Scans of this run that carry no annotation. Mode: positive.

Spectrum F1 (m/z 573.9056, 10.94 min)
dominant (above 20% of base peak): 471.3290	421.2375	377.2144	333.1853	177.1097	166.0858	144.0754	133.0834. intermediate (5-20%): 188.1008	175.0981	155.0969.

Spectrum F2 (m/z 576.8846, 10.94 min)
dominant (above 20% of base peak): 576.8838. intermediate (5-20%): 377.2221	166.0918	144.0765	133.0871.

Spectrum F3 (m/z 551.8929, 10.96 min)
dominant (above 20% of base peak): 525.2932	421.2375	377.2127	333.1884	221.1380	177.1116	144.0762	133.0846. intermediate (5-20%): 457.3163	441.3230	419.2274	375.2028	178.1160	166.0881.

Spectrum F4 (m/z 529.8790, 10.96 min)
dominant (above 20% of base peak): 525.2855	481.2665	421.2423	377.2133	333.1826	261.1346	199.0929	188.1031	177.1098	166.0901	144.0762	133.0850	124.0798	102.0687.

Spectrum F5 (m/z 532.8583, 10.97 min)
dominant (above 20% of base peak): 532.8574. intermediate (5-20%): 525.2879	333.1876	144.0762	133.0857. minor (below 5%): 481.2591	421.2345	377.2092	375.1981	289.1635	177.1098	166.0893.

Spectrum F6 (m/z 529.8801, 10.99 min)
dominant (above 20% of base peak): 525.2905	481.2607	469.3483	377.2170	375.1929	333.1859	289.1585	221.1365	188.1038	177.1111	166.0905	144.0750	134.0868	133.0864.

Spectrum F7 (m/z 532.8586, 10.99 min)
dominant (above 20% of base peak): 532.8582. intermediate (5-20%): 525.2840	419.2245	221.1411	166.0875	144.0776	133.0880. minor (below 5%): 333.1811	188.0999	177.1126.

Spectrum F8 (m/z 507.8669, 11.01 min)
dominant (above 20% of base peak): 437.2386	421.2374	377.2144	333.1857	289.1605	287.1494	188.1009	177.1124	166.0897	144.0777	133.0848. intermediate (5-20%): 309.1852.

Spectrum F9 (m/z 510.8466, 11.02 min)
dominant (above 20% of base peak): 510.8467. intermediate (5-20%): 377.2147	333.1877	177.1149	144.0826	133.0845.

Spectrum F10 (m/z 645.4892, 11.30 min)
dominant (above 20% of base peak): 645.4899. minor (below 5%): 643.4793.

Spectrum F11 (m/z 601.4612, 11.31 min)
dominant (above 20% of base peak): 601.4637.

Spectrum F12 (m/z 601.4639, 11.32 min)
dominant (above 20% of base peak): 601.4641.

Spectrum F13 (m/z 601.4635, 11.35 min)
dominant (above 20% of base peak): 601.4634.

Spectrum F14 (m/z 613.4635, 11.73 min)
dominant (above 20% of base peak): 613.4608.

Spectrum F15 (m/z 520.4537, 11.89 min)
dominant (above 20% of base peak): 171.1370. intermediate (5-20%): 185.1510	172.1399.

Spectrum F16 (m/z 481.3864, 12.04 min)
dominant (above 20% of base peak): 481.3860.

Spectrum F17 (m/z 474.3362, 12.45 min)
dominant (above 20% of base peak): 474.3369	363.2145	362.2114. minor (below 5%): 233.1203.

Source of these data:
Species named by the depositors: Homo sapiens
Mass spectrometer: maXis
Preparation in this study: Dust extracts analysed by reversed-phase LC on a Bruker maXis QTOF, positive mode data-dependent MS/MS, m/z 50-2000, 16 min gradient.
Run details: material: child mattress dust; health: asthma
Project: Mattress Dust
MassIVE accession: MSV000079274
